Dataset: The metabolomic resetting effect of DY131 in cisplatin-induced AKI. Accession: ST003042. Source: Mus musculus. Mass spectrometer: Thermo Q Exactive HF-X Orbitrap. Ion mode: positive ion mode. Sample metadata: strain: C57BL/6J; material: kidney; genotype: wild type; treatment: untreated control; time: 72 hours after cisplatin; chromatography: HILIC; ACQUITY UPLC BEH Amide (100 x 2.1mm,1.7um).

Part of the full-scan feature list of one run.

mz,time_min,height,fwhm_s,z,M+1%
212.1,5.36,9.1e5,5,-,-
148.1,5.38,5.8e5,5,-,-
118.1,5.39,1.9e7,6,1,5
203.1,5.39,2.0e6,4,-,-
229.2,5.39,1.3e6,5,1,11
271.2,5.39,5.8e5,4,1,16
244.1,5.39,5.7e5,4,1,10
219.0,5.39,4.6e5,5,-,-
72.1,5.39,4.2e5,5,-,-
205.1,5.42,1.7e6,3,-,-
141.1,5.42,7.7e5,13,-,-
182.1,5.44,7.8e6,6,1,9
91.1,5.44,3.6e5,6,-,-
204.1,5.46,9.9e7,5,1,9
85.0,5.46,1.8e6,4,-,-
144.1,5.46,5.2e5,6,-,-
105.1,5.46,4.9e5,6,-,-
262.2,5.47,4.3e6,5,1,12
184.1,5.50,7.1e5,6,-,-
116.1,5.52,5.1e7,4,1,5
130.1,5.52,2.2e6,5,-,-
192.0,5.55,3.7e6,4,-,-
362.1,5.55,7.0e5,4,-,-
194.0,5.55,5.4e5,6,-,-
84.9,5.56,2.0e6,6,-,-
86.9,5.56,8.0e5,6,-,-
332.9,5.59,3.6e7,4,1,7
136.9,5.61,8.8e7,5,1,2
234.9,5.61,4.7e7,5,1,4
528.8,5.61,7.5e6,5,1,10
430.9,5.61,7.3e6,5,1,8
626.8,5.61,6.8e6,4,1,13
628.8,5.61,3.3e6,4,1,12
530.8,5.61,3.2e6,4,1,12
432.9,5.61,2.6e6,5,-,-
290.9,5.61,2.1e6,5,1,4
724.8,5.61,1.9e6,4,1,15
822.8,5.61,1.2e6,4,-,-
726.8,5.61,1.1e6,4,-,-
666.8,5.61,1.1e6,5,-,-
764.7,5.61,9.6e5,5,1,19
824.8,5.61,9.0e5,4,-,-
668.8,5.61,7.5e5,5,-,-
238.9,5.61,7.1e5,5,-,-
862.7,5.61,6.4e5,4,1,24
920.8,5.61,6.3e5,4,-,-
864.7,5.61,5.8e5,5,-,-
922.8,5.61,5.3e5,4,-,-
80.0,5.61,4.3e5,6,-,-
434.9,5.61,4.2e5,4,-,-
192.9,5.61,4.2e5,6,-,-
140.9,5.61,4.1e5,5,-,-
960.7,5.61,3.9e5,5,1,35
1018.7,5.61,3.6e5,4,-,-
584.8,5.61,3.5e5,5,-,-
176.9,5.62,2.0e7,7,1,1
94.9,5.62,6.8e6,8,-,-
372.8,5.62,1.6e6,5,-,-
336.9,5.62,1.1e6,5,-,-
470.8,5.62,8.4e5,5,-,-
292.9,5.62,6.8e5,5,-,-
766.7,5.62,6.5e5,5,-,-
568.8,5.62,5.7e5,5,-,-
962.7,5.62,5.1e5,4,-,-
374.8,5.62,5.0e5,5,-,-
472.8,5.62,3.8e5,5,-,-
96.9,5.64,8.7e5,8,-,-
156.0,5.65,6.1e5,5,-,-
102.1,5.69,1.8e6,13,-,-
120.1,5.72,1.0e7,18,1,5
248.1,5.72,3.6e6,5,-,-
127.1,5.72,4.2e5,5,-,-
104.1,5.75,6.1e6,24,1,4
181.0,5.75,1.3e6,15,-,-
271.1,5.75,1.0e6,5,1,10
222.1,5.75,4.1e5,31,-,-
118.1,5.76,1.3e6,25,-,-
165.1,5.76,3.7e5,30,-,-
130.1,5.78,1.1e6,27,1,12
205.1,5.81,1.3e6,5,-,-
230.1,5.83,1.5e6,4,1,10
268.0,5.83,3.5e5,4,-,-
76.1,5.86,1.7e6,6,1,4
151.1,5.86,9.3e5,4,-,-
85.1,5.88,3.6e6,5,-,-
245.1,5.89,4.6e6,5,1,9
184.1,5.89,1.3e6,5,1,8
283.1,5.89,1.3e6,5,1,7
201.1,5.89,6.6e5,5,1,9
176.1,5.92,4.2e5,4,-,-
126.1,5.94,4.0e6,7,-,-
143.1,5.94,3.6e6,4,1,5
187.1,5.94,1.4e6,5,1,10
109.1,5.94,1.1e6,7,-,-
148.0,5.94,9.5e5,14,1,5
160.1,5.95,4.1e5,13,-,-
96.0,5.99,5.0e5,26,-,-
129.1,6.02,5.9e6,4,-,-
83.1,6.02,3.7e5,9,-,-
110.0,6.07,7.7e6,4,1,7
198.1,6.07,8.2e5,4,-,-
174.1,6.07,7.7e5,11,-,-
103.1,6.07,6.8e5,6,-,-
90.1,6.13,1.2e7,4,1,3
265.1,6.13,7.0e6,5,-,-
122.1,6.13,3.8e6,6,-,-
144.0,6.13,1.5e6,6,-,-
247.1,6.13,7.7e5,3,-,-
132.1,6.14,1.1e8,4,1,4
154.1,6.16,3.1e7,3,1,4
136.0,6.16,1.2e7,3,-,-
216.0,6.16,9.5e5,5,-,-
170.0,6.16,6.0e5,5,-,-
176.0,6.17,2.0e7,4,-,-
258.0,6.17,3.0e6,4,-,-
298.0,6.17,1.7e6,4,-,-
217.1,6.17,6.0e5,3,-,-
322.0,6.17,5.4e5,5,-,-
446.0,6.17,3.7e5,5,-,-
269.0,6.19,7.4e7,4,1,6
105.0,6.19,7.3e7,6,1,2
187.0,6.19,6.4e7,4,1,4
129.0,6.19,3.3e7,6,-,-
146.0,6.19,1.6e7,4,1,4
351.0,6.19,1.5e7,4,1,9
433.0,6.19,1.2e7,4,1,11
293.0,6.19,1.0e7,4,1,6
227.0,6.19,9.0e6,4,1,19
515.0,6.19,7.4e6,4,1,14
375.0,6.19,4.8e6,4,1,7
597.0,6.19,3.7e6,4,-,-
539.0,6.19,3.7e6,4,-,-
457.0,6.19,3.0e6,4,-,-
621.0,6.19,2.7e6,4,-,-
703.0,6.19,2.0e6,4,-,-
679.0,6.19,1.8e6,4,-,-
333.0,6.19,1.3e6,4,-,-
480.9,6.19,1.2e6,4,-,-
644.9,6.19,1.0e6,4,-,-
785.0,6.19,1.0e6,4,-,-
415.0,6.19,7.6e5,4,-,-
579.0,6.19,5.1e5,4,1,59
462.0,6.19,3.8e5,4,-,-
266.1,6.20,2.5e6,4,-,-
250.9,6.20,2.4e6,4,-,-
200.1,6.20,1.2e6,3,-,-
316.9,6.20,1.1e6,5,-,-
398.9,6.20,1.1e6,4,-,-
562.9,6.20,8.9e5,4,-,-
497.0,6.20,7.1e5,4,-,-
211.0,6.20,4.9e5,6,-,-
438.9,6.20,3.8e5,4,-,-
184.1,6.22,2.5e7,4,1,7
234.9,6.22,8.7e5,7,-,-
125.0,6.22,5.1e5,4,-,-
274.9,6.23,6.8e5,4,-,-
168.9,6.23,6.4e5,7,-,-
162.1,6.25,1.4e8,5,1,7
140.0,6.25,1.4e6,5,-,-
102.1,6.25,7.6e5,6,-,-
118.1,6.26,2.0e7,5,1,3
204.1,6.28,4.2e5,4,-,-
132.1,6.31,5.3e6,7,-,-
146.1,6.33,1.1e7,4,1,5
144.1,6.33,1.1e6,5,-,-
407.2,6.34,1.2e6,4,1,16
175.1,6.34,4.5e5,7,-,-
129.1,6.37,5.1e6,4,-,-
83.1,6.37,4.2e5,6,-,-
117.1,6.40,2.0e7,4,-,-
99.1,6.40,2.7e6,4,-,-
174.1,6.42,5.2e5,25,-,-
244.1,6.42,4.5e5,5,-,-
123.1,6.45,4.7e6,8,1,5
90.1,6.45,4.2e6,4,1,11
255.1,6.45,2.8e6,8,1,12
241.1,6.47,1.3e6,5,1,8
263.1,6.47,6.9e5,5,1,7
148.0,6.48,2.8e6,8,-,-
229.2,6.48,8.3e5,5,-,-
96.0,6.50,4.0e5,29,-,-
406.1,6.50,3.7e5,5,-,-
160.1,6.50,3.7e5,5,-,-
217.1,6.51,1.6e6,4,1,8
393.2,6.51,8.3e5,5,-,-
166.1,6.51,7.7e5,7,1,6
104.1,6.55,1.0e7,5,1,4
86.1,6.55,2.4e6,4,-,-
87.0,6.55,2.2e6,4,-,-
359.2,6.55,3.7e5,4,1,13
110.1,6.56,4.4e5,5,-,-
216.1,6.56,4.2e5,5,-,-
276.2,6.56,3.8e5,4,-,-
267.1,6.58,1.2e6,4,-,-
147.1,6.59,3.3e7,6,1,5
130.0,6.59,1.9e7,6,1,5
84.0,6.59,3.8e6,6,1,4
169.1,6.59,2.6e6,6,-,-
171.1,6.59,1.9e6,6,1,6
244.1,6.59,1.4e6,5,-,-
261.1,6.59,1.2e6,5,1,21
191.0,6.59,7.1e5,6,-,-
185.0,6.59,6.9e5,7,-,-
101.1,6.59,6.9e5,7,-,-
220.1,6.59,4.5e5,5,1,23
283.1,6.61,1.5e6,5,1,10
299.1,6.61,7.8e5,5,1,11
146.1,6.62,3.2e7,5,-,-
199.0,6.62,3.6e5,4,-,-
106.0,6.64,1.4e6,6,-,-
133.1,6.67,2.1e6,7,1,5
176.1,6.67,7.4e5,4,1,7
136.1,6.70,2.8e6,28,1,6
304.2,6.70,2.0e6,4,-,-
111.1,6.70,5.2e5,27,-,-
252.1,6.70,3.7e5,3,-,-
170.1,6.72,2.1e6,5,-,-
190.1,6.72,1.6e6,5,-,-
212.1,6.72,7.3e5,3,-,-
371.1,6.72,5.2e5,4,-,-
385.1,6.73,6.5e5,5,-,-
173.1,6.73,4.2e5,4,-,-
160.1,6.75,1.0e8,5,1,8
258.1,6.78,3.4e8,5,1,0
259.1,6.78,3.0e7,5,1,14
515.2,6.78,2.9e7,4,1,18
104.1,6.78,1.0e7,5,1,5
184.1,6.78,3.6e6,5,-,-
772.3,6.78,1.7e6,4,-,-
794.3,6.78,1.1e6,4,1,23
125.0,6.78,1.0e6,5,-,-
257.0,6.78,8.2e5,5,-,-
280.1,6.79,7.5e6,7,1,9
226.1,6.79,5.4e6,6,1,7
537.2,6.79,3.3e6,5,1,17
304.1,6.79,2.1e6,4,1,12
553.2,6.79,6.5e5,5,-,-
483.2,6.79,4.2e5,5,-,-
296.1,6.81,1.8e6,7,-,-
326.1,6.81,1.0e6,8,1,12
336.1,6.81,7.1e5,5,-,-
362.1,6.81,4.9e5,7,-,-
221.0,6.81,4.8e5,7,-,-
276.1,6.81,4.1e5,4,-,-
290.2,6.81,3.6e5,5,-,-
189.1,6.82,2.9e6,5,-,-
195.1,6.82,8.2e5,5,-,-
314.2,6.84,9.0e5,5,1,19
203.1,6.85,2.2e6,3,1,7
147.1,6.85,1.9e6,7,-,-
244.1,6.85,1.4e6,4,1,8
243.1,6.85,1.0e6,6,-,-
248.1,6.87,2.9e6,4,-,-
216.1,6.90,1.5e7,4,1,3
176.1,6.90,3.3e6,6,1,6
159.1,6.90,1.9e6,6,-,-
238.0,6.90,1.2e6,4,-,-
255.1,6.90,1.2e6,4,-,-
304.2,6.90,1.0e6,4,-,-
198.1,6.90,6.8e5,5,-,-
431.1,6.90,4.6e5,4,-,-
574.1,6.92,8.8e5,4,-,-
290.2,6.95,2.9e6,4,1,12
229.1,6.95,1.6e6,5,1,9
148.1,6.98,1.4e8,5,1,5
130.0,6.98,2.8e7,5,1,5
84.0,6.98,1.7e7,5,1,5
102.1,6.98,7.3e6,5,1,4
171.1,6.98,2.7e6,5,1,10
154.1,6.98,1.0e6,5,-,-
786.2,6.99,1.5e6,4,1,38
276.1,7.02,9.9e6,5,1,13
262.1,7.02,3.0e6,4,1,14
241.1,7.02,2.5e6,4,1,10
175.1,7.02,1.8e6,5,-,-
124.1,7.04,8.0e5,36,-,-
174.1,7.05,4.9e5,25,-,-
170.1,7.10,4.6e6,23,-,-
176.1,7.10,1.3e6,4,1,5
269.1,7.10,5.0e5,5,-,-
134.0,7.12,5.0e6,7,1,4
247.1,7.12,4.1e6,5,1,9
88.0,7.12,4.2e5,6,-,-
242.1,7.15,1.0e7,4,1,8
384.1,7.15,1.5e6,4,1,14
361.2,7.15,9.6e5,4,1,16
252.1,7.15,7.7e5,4,1,7
256.1,7.15,3.7e5,7,-,-
162.1,7.18,5.0e6,5,1,6
304.1,7.18,1.7e6,5,1,11
144.1,7.18,1.2e6,5,-,-
233.1,7.18,4.3e5,6,-,-
116.1,7.18,3.9e5,7,-,-
306.2,7.19,1.2e6,5,1,14
470.0,7.21,1.5e6,4,1,14
128.1,7.21,9.2e5,72,-,-
241.1,7.22,2.4e6,5,-,-
219.1,7.22,4.0e5,7,1,7
156.1,7.24,4.8e6,29,-,-
111.1,7.24,5.8e5,56,-,-
122.1,7.24,4.6e5,34,-,-
246.2,7.24,3.8e5,8,-,-
110.1,7.26,1.1e6,15,-,-
195.1,7.26,8.7e5,21,-,-
245.1,7.27,9.6e5,4,-,-
261.1,7.29,1.9e6,5,1,13
286.1,7.29,6.2e5,12,1,13
227.1,7.33,8.3e5,5,1,9
205.1,7.38,4.7e6,5,1,6
229.1,7.40,2.7e6,5,1,11
560.1,7.41,2.2e6,4,1,17
182.1,7.43,5.6e5,9,-,-
562.1,7.44,8.8e5,4,-,-
348.1,7.46,2.2e6,3,-,-
360.1,7.48,5.7e5,5,-,-
143.1,7.49,3.2e6,22,-,-
136.1,7.51,3.4e6,76,-,-
349.1,7.51,1.2e6,7,1,19
426.0,7.51,3.9e5,7,-,-
347.2,7.52,4.2e5,5,-,-
276.1,7.54,8.3e5,5,1,12
332.1,7.55,1.9e6,4,1,37
173.0,7.55,1.6e6,5,-,-
99.0,7.55,9.1e5,5,-,-
241.0,7.57,2.7e6,8,1,7
204.1,7.57,2.2e6,4,-,-
138.1,7.57,1.3e6,4,1,7
186.1,7.57,1.1e6,4,1,8
608.1,7.57,6.1e5,4,1,19
140.0,7.57,5.1e5,6,-,-
144.1,7.57,4.9e5,5,-,-
96.0,7.57,4.9e5,7,-,-
261.1,7.60,1.1e6,4,1,23
664.1,7.62,2.7e6,4,1,23
361.1,7.62,4.2e5,6,1,13
234.1,7.62,3.7e5,14,-,-
247.1,7.72,1.1e7,8,1,11
345.1,7.72,2.9e6,4,1,9
489.1,7.74,1.7e6,4,1,15
180.1,7.74,7.3e5,5,-,-
363.1,7.74,6.4e5,6,-,-
358.1,7.79,1.7e6,5,1,17
137.0,7.80,1.9e6,6,-,-
349.1,7.80,1.3e6,6,1,11
586.2,7.80,4.2e5,5,1,21
237.1,7.83,3.9e5,9,-,-
405.0,7.83,3.7e5,7,-,-
112.1,7.96,6.6e5,6,-,-
180.0,7.98,1.3e6,14,-,-
324.1,7.98,5.7e5,4,1,8
428.0,8.01,1.3e6,6,1,11
234.1,8.02,1.0e7,5,1,11
123.1,8.02,4.7e6,6,-,-
277.1,8.05,4.8e5,5,1,12
142.0,8.07,1.2e7,7,1,7
283.0,8.07,7.4e5,6,-,-
327.1,8.07,4.5e5,4,-,-
335.1,8.12,1.1e6,7,1,13
223.1,8.12,7.2e5,6,1,10
290.1,8.12,5.8e5,5,-,-
247.1,8.21,7.7e6,6,1,11
184.1,8.29,1.6e8,8,1,5
367.1,8.29,4.9e6,5,1,12
125.0,8.29,9.3e5,8,-,-
206.1,8.29,8.3e5,9,-,-
86.1,8.29,5.8e5,8,-,-
104.1,8.29,5.7e5,43,1,7
99.0,8.29,3.6e5,11,-,-
262.0,8.33,4.6e6,12,1,4
286.1,8.33,5.1e5,12,1,9
338.1,8.33,4.9e5,5,-,-
389.1,8.40,6.6e5,5,1,15
234.1,8.49,3.8e6,6,1,11
195.1,8.52,5.4e5,9,-,-
345.1,8.52,4.8e5,7,1,10
243.1,8.54,3.8e6,8,1,6
203.1,8.54,9.6e5,6,1,8
128.1,8.54,8.2e5,22,-,-
145.1,8.54,4.5e5,8,-,-
242.6,8.77,1.8e6,5,-,-
175.1,8.82,1.2e7,12,1,6
174.1,8.95,4.0e5,8,-,-
147.1,8.96,3.2e6,7,1,6
130.1,8.96,1.3e6,8,1,7
84.1,8.96,4.9e5,8,-,-
189.2,9.01,2.1e6,8,1,10
161.1,9.12,4.1e5,8,-,-
246.2,9.14,5.1e6,5,1,11
357.2,9.20,4.3e5,7,1,18
151.6,9.33,3.7e5,8,-,-
206.2,9.57,3.7e5,11,-,-
184.1,9.78,7.5e5,10,-,-
226.2,9.97,6.9e5,72,1,13
208.2,9.97,5.0e5,68,1,25
169.1,10.00,5.7e5,84,-,-
806.6,10.54,1.4e6,5,1,52
496.3,10.54,9.6e5,8,-,-
782.6,10.54,7.1e5,8,-,-
758.6,10.54,6.2e5,8,-,-
87.1,11.07,4.6e5,28,-,-
